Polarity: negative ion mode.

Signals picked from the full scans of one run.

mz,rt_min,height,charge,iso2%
662.744,0.77,1.3e2,-,-
145.933,0.77,6.0e1,-,-
380.843,0.78,1.0e3,1,34
548.765,0.78,8.4e2,-,-
464.805,0.78,7.9e2,-,-
632.726,0.78,7.2e2,-,-
800.647,0.78,6.3e2,-,-
716.687,0.78,5.6e2,-,-
802.648,0.78,4.9e2,-,-
550.765,0.78,4.3e2,-,-
298.883,0.78,3.5e2,-,-
968.571,0.78,3.3e2,-,-
466.805,0.78,3.2e2,-,-
1052.532,0.78,3.0e2,-,-
1136.497,0.78,2.1e2,-,-
112.985,0.78,1.9e2,-,-
280.910,0.78,1.5e2,-,-
212.921,0.79,4.3e2,-,-
1388.367,0.79,9.3e1,-,-
214.921,0.79,7.6e1,-,-
722.646,0.79,5.9e2,-,-
638.684,0.79,5.7e2,-,-
892.571,0.79,5.2e2,-,-
640.684,0.79,3.1e2,-,-
1058.499,0.79,2.7e2,-,-
1312.396,0.79,1.4e2,-,-
1440.324,0.79,7.0e1,-,-
508.949,0.79,6.3e1,-,-
128.957,0.80,2.6e3,1,10
728.608,0.80,3.8e2,-,-
644.646,0.80,3.8e2,-,-
388.800,0.80,2.0e2,-,-
1072.430,0.80,8.0e1,-,-
257.068,0.81,3.2e2,-,-
131.082,0.81,2.5e2,-,-
341.027,0.81,9.1e1,-,-
173.102,0.82,7.2e2,-,-
104.034,0.82,5.3e2,-,-
131.045,0.83,6.9e2,-,-
132.029,0.84,1.1e3,-,-
127.049,0.84,3.3e2,-,-
333.060,0.84,1.4e2,-,-
109.041,0.84,8.7e1,-,-
208.058,0.85,7.6e2,-,-
242.054,0.85,6.1e2,-,-
162.938,0.85,1.3e3,-,-
245.045,0.85,2.1e2,-,-
399.824,0.85,1.4e2,-,-
434.801,0.85,1.0e2,-,-
472.754,0.85,6.9e1,-,-
364.846,0.86,9.3e1,-,-
259.021,0.86,8.1e1,-,-
368.829,0.86,5.8e1,-,-
237.082,0.87,9.1e1,-,-
259.025,0.87,7.7e1,-,-
102.057,0.87,5.7e1,-,-
603.001,0.89,1.7e2,-,-
107.994,0.89,6.0e1,-,-
135.028,0.91,6.2e1,-,-
565.046,0.92,6.1e2,1,-
316.741,0.92,2.0e2,-,-
126.907,0.92,1.0e2,-,-
700.975,0.92,7.6e1,-,-
232.888,0.93,1.8e2,-,-
262.060,0.93,1.8e2,-,-
606.069,0.93,1.7e2,-,-
267.072,0.93,1.1e2,-,-
710.944,0.93,8.1e1,-,-
535.043,0.93,6.1e1,-,-
549.045,0.93,5.0e1,-,-
404.100,0.94,1.9e3,1,-
819.145,0.94,4.6e2,1,31
575.010,0.94,3.7e2,1,-
1259.252,0.94,1.4e2,-,-
945.121,0.94,1.1e2,-,-
135.922,0.94,8.4e1,-,-
737.063,0.94,5.6e1,-,-
439.074,0.95,4.2e3,-,-
781.196,0.95,1.8e3,-,-
341.101,0.95,1.6e3,-,-
377.083,0.95,1.3e3,1,-
436.039,0.95,1.1e3,-,-
1161.266,0.95,8.4e2,1,-
440.086,0.95,6.4e2,-,-
730.150,0.95,6.1e2,1,-
601.133,0.95,5.1e2,-,-
175.023,0.95,5.1e2,-,-
584.194,0.95,4.8e2,-,-
337.077,0.95,4.4e2,-,-
566.153,0.95,4.3e2,1,-
1503.381,0.95,4.1e2,-,-
441.082,0.95,2.9e2,-,-
422.026,0.95,2.8e2,-,-
342.112,0.95,2.7e2,1,-
1004.220,0.95,2.6e2,-,-
179.056,0.95,2.3e2,-,-
437.050,0.95,2.2e2,-,-
783.200,0.95,2.0e2,-,-
643.166,0.95,2.0e2,-,-
943.250,0.95,1.8e2,-,-
622.154,0.95,1.5e2,-,-
882.150,0.95,1.2e2,-,-
1346.343,0.95,1.1e2,-,-
224.069,0.95,1.1e2,-,-
736.128,0.95,1.1e2,-,-
113.031,0.95,1.0e2,-,-
261.072,0.95,1.0e2,-,-
466.049,0.95,9.5e1,-,-
243.077,0.95,9.2e1,-,-
323.032,0.95,7.3e1,-,-
306.076,0.95,5.9e1,-,-
981.202,0.95,5.4e1,-,-
280.035,0.95,5.3e1,-,-
473.148,0.95,5.1e1,-,-
424.017,0.95,5.0e1,-,-
540.051,0.96,2.7e2,1,-
438.038,0.96,2.2e2,-,-
115.003,0.96,1.9e2,-,-
503.160,0.96,1.3e2,-,-
760.078,0.96,1.2e2,-,-
195.036,0.96,9.7e1,-,-
491.993,0.96,7.6e1,-,-
741.126,0.96,5.7e1,-,-
957.092,0.96,5.6e1,-,-
477.034,0.96,4.7e1,-,-
389.042,0.96,4.0e2,-,-
540.046,0.96,2.7e2,-,-
492.993,0.96,6.4e1,-,-
589.959,0.96,4.7e1,-,-
488.990,0.97,1.4e2,-,-
577.990,0.97,7.1e1,-,-
133.013,0.98,1.9e2,-,-
904.026,0.98,6.4e1,-,-
318.736,0.99,6.0e1,-,-
659.889,1.00,9.3e1,-,-
710.932,1.01,5.5e1,-,-
194.929,1.01,5.1e1,-,-
523.961,1.01,3.0e2,-,-
815.033,1.01,1.2e2,-,-
566.056,1.01,1.1e2,-,-
602.999,1.01,8.4e1,-,-
612.960,1.01,5.7e1,-,-
491.986,1.06,5.9e1,-,-
659.894,1.08,5.4e1,-,-
503.167,1.14,4.9e1,-,-
815.040,1.18,2.0e2,-,-
272.087,1.19,4.9e1,-,-
391.037,1.20,7.6e1,-,-
733.078,1.23,5.1e1,-,-
422.027,1.31,1.6e2,-,-
643.172,1.31,7.9e1,1,-
346.052,1.32,5.3e1,-,-
817.034,1.34,1.6e2,1,22
733.078,1.34,6.1e1,-,-
337.077,1.34,1.4e2,1,-
436.045,1.34,5.7e1,-,-
392.040,1.34,5.4e1,-,-
787.026,1.37,1.2e2,-,-
799.989,1.38,5.0e1,-,-
359.027,1.40,4.3e2,-,-
360.020,1.40,3.8e2,1,-
786.026,1.40,1.1e2,-,-
359.019,1.42,4.3e2,-,-
703.068,1.43,6.3e1,-,-
456.954,1.44,6.2e1,-,-
457.963,1.45,7.5e1,-,-
210.087,1.45,4.9e1,-,-
272.088,1.45,1.6e2,-,-
667.081,1.45,8.6e1,-,-
695.125,1.45,5.8e1,1,51
306.075,1.46,4.9e2,1,9
667.088,1.46,8.9e1,-,-
128.034,1.46,5.2e1,-,-
565.051,1.46,5.0e1,-,-
733.073,1.47,1.4e2,-,-
666.075,1.47,1.0e2,-,-
143.047,1.47,5.5e1,-,-
1054.156,1.48,1.6e2,-,-
1055.147,1.48,9.6e1,1,32
254.079,1.49,1.1e2,-,-
748.035,1.49,1.1e2,1,37
210.090,1.49,4.8e1,-,-
1084.168,1.50,2.5e2,1,43
456.949,1.50,5.4e1,-,-
467.993,1.51,8.2e1,-,-
1051.141,1.54,1.1e2,1,-
392.036,1.54,5.9e1,-,-
540.052,1.55,2.7e2,-,-
799.058,1.55,5.6e1,-,-
538.924,1.55,4.9e1,-,-
332.010,1.56,4.9e1,-,-
274.991,1.61,6.1e1,-,-
345.912,1.61,5.7e1,-,-
437.043,1.62,1.1e2,-,-
436.040,1.62,5.7e2,1,-
456.943,1.63,5.3e1,-,-
755.017,1.67,1.4e2,-,-
757.014,1.67,4.7e1,-,-
817.025,1.69,1.4e2,-,-
1189.040,1.69,9.1e1,-,-
